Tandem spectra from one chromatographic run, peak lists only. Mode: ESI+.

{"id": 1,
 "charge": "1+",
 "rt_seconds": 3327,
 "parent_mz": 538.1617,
 "peaks": [[147.0656, 3054], [149.0448, 9600], [150.0438, 1355], [151.0415, 2656], [167.0553, 1290], [221.0842, 1704], [223.0780, 1116], [225.0444, 1050], [281.0512, 8672], [282.0515, 3953], [283.0485, 10000], [299.0617, 5601], [300.0622, 3069], [301.0591, 6719], [326.9647, 1111], [328.9633, 2649], [343.0155, 1698], [344.9762, 1440], [345.9763, 1185], [346.9739, 3462], [361.0261, 1248], [417.0345, 2688]]}

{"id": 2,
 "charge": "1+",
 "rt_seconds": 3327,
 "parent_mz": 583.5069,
 "peaks": [[131.0577, 357], [185.1400, 516], [187.0513, 405], [199.1061, 385], [201.0920, 536], [203.1076, 1121], [215.1427, 360], [261.2561, 455], [267.2343, 790], [269.1654, 2396], [271.2725, 594], [277.3049, 898], [279.2087, 10000], [285.2398, 2001], [287.1671, 660], [297.2883, 559], [305.2964, 596], [425.5220, 478], [491.5222, 1539], [509.5439, 581], [547.4412, 692], [565.5347, 3748]]}

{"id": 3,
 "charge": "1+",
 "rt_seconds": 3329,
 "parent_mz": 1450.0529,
 "peaks": [[361.2729, 1233], [362.2854, 853], [364.3123, 2996], [365.3486, 1849], [485.2906, 387], [504.5387, 236], [583.6068, 675], [584.6300, 518], [585.6868, 390], [690.6490, 1153], [706.6809, 190], [707.7893, 600], [708.5765, 397], [716.7841, 240], [724.5894, 6025], [725.6351, 10000], [726.6685, 5186], [744.7290, 440], [760.6385, 966], [946.8055, 637], [947.9219, 1704], [948.8618, 673]]}

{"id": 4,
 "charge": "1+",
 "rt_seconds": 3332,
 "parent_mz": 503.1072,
 "peaks": [[147.0657, 3115], [149.0449, 10000], [167.0556, 1205], [221.0845, 2864], [225.0437, 184], [239.0952, 831], [281.0513, 9863], [299.0619, 6494], [324.9846, 167], [326.9662, 2964], [341.0179, 2498], [344.9768, 3984], [359.0288, 1779], [399.0064, 159], [415.0371, 5205]]}

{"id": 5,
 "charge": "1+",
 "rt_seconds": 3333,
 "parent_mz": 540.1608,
 "peaks": [[147.0658, 1550], [149.0448, 5156], [149.0624, 1389], [150.0439, 1331], [151.0415, 3538], [225.0602, 1110], [281.0512, 2590], [282.0515, 2307], [283.0484, 10000], [284.0484, 3118], [285.0456, 3584], [299.0617, 1738], [300.0627, 1757], [301.0591, 7065], [302.0589, 2195], [303.0564, 2590], [343.0157, 1131], [346.9745, 1552], [348.9719, 1327], [417.0351, 2495], [418.0338, 2004], [419.0326, 6289]]}

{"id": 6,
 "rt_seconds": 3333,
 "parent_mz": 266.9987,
 "peaks": [[224.9792, 10000]]}

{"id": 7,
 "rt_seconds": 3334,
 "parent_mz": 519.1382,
 "peaks": [[93.0042, 274], [147.0657, 1658], [149.0448, 4409], [167.0558, 492], [221.0841, 1324], [223.0651, 915], [225.0406, 340], [239.0963, 318], [281.0512, 10000], [299.0619, 6616], [326.9654, 1606], [341.0185, 1247], [344.9770, 1765], [358.1100, 203], [359.0286, 790], [369.1575, 278], [415.0370, 3506], [481.5031, 217]]}

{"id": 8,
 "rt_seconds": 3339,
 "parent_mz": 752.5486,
 "peaks": [[266.3135, 435], [267.3148, 368], [292.3041, 120], [361.3400, 547], [362.3353, 1346], [363.3711, 863], [364.3203, 7329], [365.3222, 10000], [366.3037, 4807], [387.3333, 2164], [388.3606, 4773], [389.3356, 3223], [390.3472, 3250], [391.3649, 5425], [392.3608, 2935], [572.6807, 361], [590.6104, 119], [611.6815, 528], [693.5830, 775], [732.7640, 124], [733.8187, 343], [734.6744, 5986]]}

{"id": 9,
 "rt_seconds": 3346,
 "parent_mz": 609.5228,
 "peaks": [[199.0883, 145], [201.1332, 162], [213.1080, 196], [221.0139, 432], [261.1964, 184], [267.0104, 242], [269.2973, 238], [277.2533, 128], [279.2588, 3040], [281.0307, 420], [285.2134, 351], [287.1935, 149], [305.2635, 766], [311.2664, 265], [355.0495, 10000], [371.0764, 510], [415.0540, 151], [517.5892, 235], [573.5590, 181], [577.1207, 443], [591.5571, 1242], [593.2459, 219]]}

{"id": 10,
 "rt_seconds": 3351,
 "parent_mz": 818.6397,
 "peaks": [[183.9663, 7314], [255.1799, 141], [552.4199, 151], [577.9290, 131], [605.7172, 152], [607.6146, 109], [631.6977, 190], [632.7171, 236], [633.6949, 1752], [635.7139, 151], [677.6593, 826], [695.6495, 154], [720.5883, 166], [758.6122, 283], [759.5824, 3616], [760.6599, 10000], [788.5731, 108], [800.7226, 377], [801.8366, 108]]}

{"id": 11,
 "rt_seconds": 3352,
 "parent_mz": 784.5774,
 "peaks": [[124.9999, 160], [146.9818, 8926], [147.9853, 546], [148.9859, 246], [184.0734, 10000], [185.0773, 100], [442.2399, 113], [467.2543, 167], [468.2554, 322], [469.2600, 104], [577.5190, 621], [578.5223, 3528], [579.5263, 1488], [599.5013, 1578], [600.5042, 8560], [601.5076, 3843], [723.4921, 533], [724.4968, 6011], [725.5004, 3396], [741.4881, 112], [784.5755, 2822]]}

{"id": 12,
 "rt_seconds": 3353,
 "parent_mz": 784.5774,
 "peaks": [[184.0092, 665], [578.6271, 102], [599.6387, 278], [600.6367, 1536], [601.6202, 593], [723.9495, 1693], [724.6491, 10000], [725.5252, 3914]]}

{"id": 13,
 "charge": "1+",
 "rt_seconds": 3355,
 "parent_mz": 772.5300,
 "peaks": [[164.0282, 114], [183.9934, 4556], [184.9855, 603], [186.0422, 110], [386.2486, 391], [412.2641, 378], [463.2908, 152], [481.3517, 215], [489.3440, 180], [507.2896, 209], [631.5574, 1702], [649.5646, 888], [729.5329, 10000]]}

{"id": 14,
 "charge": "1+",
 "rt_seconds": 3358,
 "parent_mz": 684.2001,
 "peaks": [[147.0657, 807], [149.0450, 2925], [167.0557, 395], [207.0326, 917], [221.0845, 4714], [223.0641, 701], [225.0431, 2314], [239.0952, 1311], [266.2846, 2134], [266.9993, 900], [267.2878, 2113], [281.0512, 1830], [285.0100, 1567], [299.0621, 1340], [341.0179, 10000], [355.0705, 6704], [359.0288, 7690], [400.9851, 1660], [415.0370, 359], [418.9957, 544], [429.0888, 4065], [475.0033, 668]]}

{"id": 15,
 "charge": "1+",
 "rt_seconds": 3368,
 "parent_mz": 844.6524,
 "peaks": [[184.0319, 858], [380.3849, 214], [473.1745, 339], [474.5663, 132], [544.4459, 141], [633.7400, 130], [645.7155, 178], [657.8159, 167], [659.6313, 3267], [661.1181, 526], [661.7298, 367], [690.7985, 235], [703.7761, 1039], [757.8737, 143], [784.6678, 775], [785.6807, 5610], [786.8043, 10000], [789.6232, 191], [794.5232, 131], [808.6661, 206], [826.7907, 811], [827.4141, 139]]}

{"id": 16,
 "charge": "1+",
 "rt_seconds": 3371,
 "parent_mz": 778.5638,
 "peaks": [[293.2987, 149], [387.2920, 2115], [388.3146, 3992], [389.3256, 2593], [390.2990, 7720], [391.2717, 10000], [392.2631, 5356], [593.6468, 151], [609.5783, 125], [636.5974, 140], [637.5905, 1458], [719.5687, 270], [759.5927, 636], [760.6255, 2747]]}

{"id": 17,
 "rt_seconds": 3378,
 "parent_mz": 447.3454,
 "peaks": [[83.0598, 129], [85.0591, 2117], [99.0604, 1693], [141.0323, 7490], [148.9747, 531], [167.0631, 153], [289.1006, 10000], [307.1651, 3354], [429.4053, 320], [431.2227, 466]]}

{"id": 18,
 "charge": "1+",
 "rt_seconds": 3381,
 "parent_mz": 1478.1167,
 "peaks": [[692.5460, 1951], [693.7592, 1267], [718.7075, 10000], [719.7133, 6357], [732.6703, 771], [733.7383, 2239], [744.6667, 1559], [760.6792, 5630], [761.7125, 4758], [775.2269, 1798], [775.9591, 898], [786.5549, 1755], [787.6841, 1857], [788.6920, 471], [801.8276, 839], [845.7454, 700], [876.6627, 473], [902.7599, 491], [943.7743, 880], [944.7513, 806], [970.5948, 1539], [1420.1591, 829]]}

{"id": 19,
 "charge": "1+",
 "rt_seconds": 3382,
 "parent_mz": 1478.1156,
 "peaks": [[690.8438, 202], [691.7512, 186], [692.7469, 1973], [706.7861, 526], [717.6705, 280], [718.6606, 10000], [731.7257, 754], [732.7607, 1617], [733.6976, 192], [734.7914, 281], [744.6511, 1274], [746.7693, 399], [758.7621, 208], [760.7408, 7969], [761.7106, 237], [774.7267, 946], [786.7539, 2213], [800.9700, 390], [912.0786, 197], [943.7615, 1591], [969.8293, 725], [1419.1971, 498]]}

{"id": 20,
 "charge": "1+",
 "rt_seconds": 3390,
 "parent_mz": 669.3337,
 "peaks": [[151.1702, 107], [179.1396, 113], [207.1742, 119], [277.2972, 1141], [295.3258, 8101], [340.0465, 3203], [650.0610, 236], [650.7234, 209], [652.2847, 10000]]}

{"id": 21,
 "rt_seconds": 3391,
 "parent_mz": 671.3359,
 "peaks": [[137.0527, 138], [165.1655, 132], [181.1705, 168], [266.2681, 327], [277.3248, 629], [278.3109, 286], [279.2790, 223], [295.2486, 4507], [296.2971, 2365], [297.2852, 2029], [340.0552, 795], [341.0365, 698], [342.0164, 1556], [651.5546, 128], [652.7645, 624], [654.1802, 10000], [654.9689, 205]]}

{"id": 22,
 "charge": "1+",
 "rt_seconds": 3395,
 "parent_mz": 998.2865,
 "peaks": [[266.9571, 1221], [281.0897, 2474], [285.0297, 511], [298.7588, 525], [325.0742, 724], [340.9735, 1494], [355.0390, 4304], [371.1639, 2766], [429.0994, 8037], [445.1292, 2617], [502.0096, 698], [503.1175, 7446], [503.7428, 350], [519.1365, 874], [637.6314, 616], [638.5535, 347], [741.3214, 594], [875.6175, 762], [947.3226, 334], [961.8757, 728], [963.1767, 10000], [980.1003, 442]]}

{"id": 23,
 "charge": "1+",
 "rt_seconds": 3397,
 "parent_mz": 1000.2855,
 "peaks": [[280.9878, 900], [283.0015, 409], [341.1206, 703], [342.0132, 512], [355.0337, 2157], [356.0429, 1211], [357.1582, 1182], [371.0878, 1454], [372.2396, 641], [373.1984, 1118], [429.1190, 2820], [430.0735, 2446], [431.0620, 3003], [445.0742, 1031], [446.2515, 619], [447.1968, 565], [503.1282, 2256], [504.1678, 1790], [505.2616, 2495], [519.3129, 754], [964.0679, 1416], [965.3055, 10000]]}

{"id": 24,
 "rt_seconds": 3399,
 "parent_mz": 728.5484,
 "peaks": [[95.0852, 374], [107.0855, 181], [109.1008, 234], [121.1017, 142], [146.9816, 194], [184.0736, 168], [266.2848, 344], [267.2874, 371], [268.2893, 163], [337.2717, 216], [338.2779, 269], [339.2821, 225], [363.2898, 5356], [364.2924, 10000], [365.2953, 7222], [366.2672, 899], [439.3028, 134], [545.4509, 115], [587.5387, 283], [669.4811, 189], [710.5411, 213], [728.5562, 168]]}

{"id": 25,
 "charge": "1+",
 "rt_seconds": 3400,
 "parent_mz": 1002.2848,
 "peaks": [[283.0392, 966], [301.0906, 717], [343.0680, 724], [355.0609, 915], [357.0764, 2052], [373.1323, 2450], [375.1497, 997], [429.1778, 2115], [430.2609, 2571], [431.1400, 1825], [432.1062, 1484], [433.1125, 697], [446.3105, 985], [503.2618, 880], [504.1562, 798], [505.1674, 1989], [506.0315, 909], [507.2163, 878], [521.2798, 938], [964.2443, 890], [966.4351, 2405], [967.3286, 10000]]}

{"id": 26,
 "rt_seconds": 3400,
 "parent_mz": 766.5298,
 "peaks": [[163.9323, 328], [184.0177, 1193], [378.3351, 443], [379.3488, 591], [380.3393, 224], [387.3237, 159], [388.3482, 229], [389.3119, 131], [441.4314, 114], [484.4022, 146], [526.5137, 111], [603.6476, 346], [611.7241, 160], [625.6155, 5601], [643.6512, 644], [668.6315, 397], [707.6339, 909], [723.5961, 10000], [747.7197, 183], [748.7350, 174]]}

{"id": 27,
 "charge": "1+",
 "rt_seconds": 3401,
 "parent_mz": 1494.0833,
 "peaks": [[603.6951, 499], [707.6683, 386], [732.7824, 889], [733.7300, 2303], [734.6735, 10000], [735.6757, 6460], [747.7909, 345], [748.7998, 1379], [749.7156, 864], [760.7406, 9072], [761.7104, 7324], [762.7792, 1774], [763.7761, 377], [774.7848, 1210], [775.7892, 1416], [787.6237, 365], [788.7546, 330], [917.7917, 495], [918.8931, 404], [943.7596, 618], [944.8839, 851], [1436.1547, 1310]]}

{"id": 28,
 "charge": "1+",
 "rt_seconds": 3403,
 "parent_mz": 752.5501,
 "peaks": [[267.2866, 218], [295.3339, 183], [359.3239, 1470], [360.3129, 2568], [361.3060, 1583], [362.3094, 148], [363.3487, 339], [364.3212, 4050], [365.3160, 5093], [366.3168, 2357], [387.3421, 945], [388.3503, 1979], [389.3461, 1365], [390.3387, 1232], [391.3477, 549], [392.3676, 7080], [393.3562, 10000], [394.3550, 5532], [611.6248, 9331], [693.6323, 166], [733.6610, 834], [734.6574, 4346]]}

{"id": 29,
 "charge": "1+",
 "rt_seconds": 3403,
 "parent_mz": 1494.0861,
 "peaks": [[603.7715, 210], [707.6910, 256], [732.5552, 3037], [733.6655, 3621], [734.6638, 7061], [747.6998, 580], [748.8297, 781], [760.6606, 10000], [761.7150, 3213], [762.7288, 1128], [768.5753, 294], [774.7791, 1609], [775.7743, 506], [776.7236, 414], [786.7701, 297], [787.7845, 290], [788.6761, 192], [884.8193, 208], [917.7998, 681], [943.9541, 589], [944.7693, 345], [1435.1617, 676]]}

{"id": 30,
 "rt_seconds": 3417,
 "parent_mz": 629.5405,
 "peaks": [[203.1157, 242], [204.1184, 251], [269.1951, 433], [270.1929, 555], [271.1841, 223], [341.3302, 6226], [342.3018, 10000], [343.2755, 4021], [344.2745, 175], [395.3045, 122], [396.3196, 244]]}

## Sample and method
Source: Homo sapiens
Instrument: LTQ Orbitrap Velos
Method: lipidomics, positive mode
Treatment: mock infection
Time: 3 hours
Material: Calu-3 2B4 cells
Project: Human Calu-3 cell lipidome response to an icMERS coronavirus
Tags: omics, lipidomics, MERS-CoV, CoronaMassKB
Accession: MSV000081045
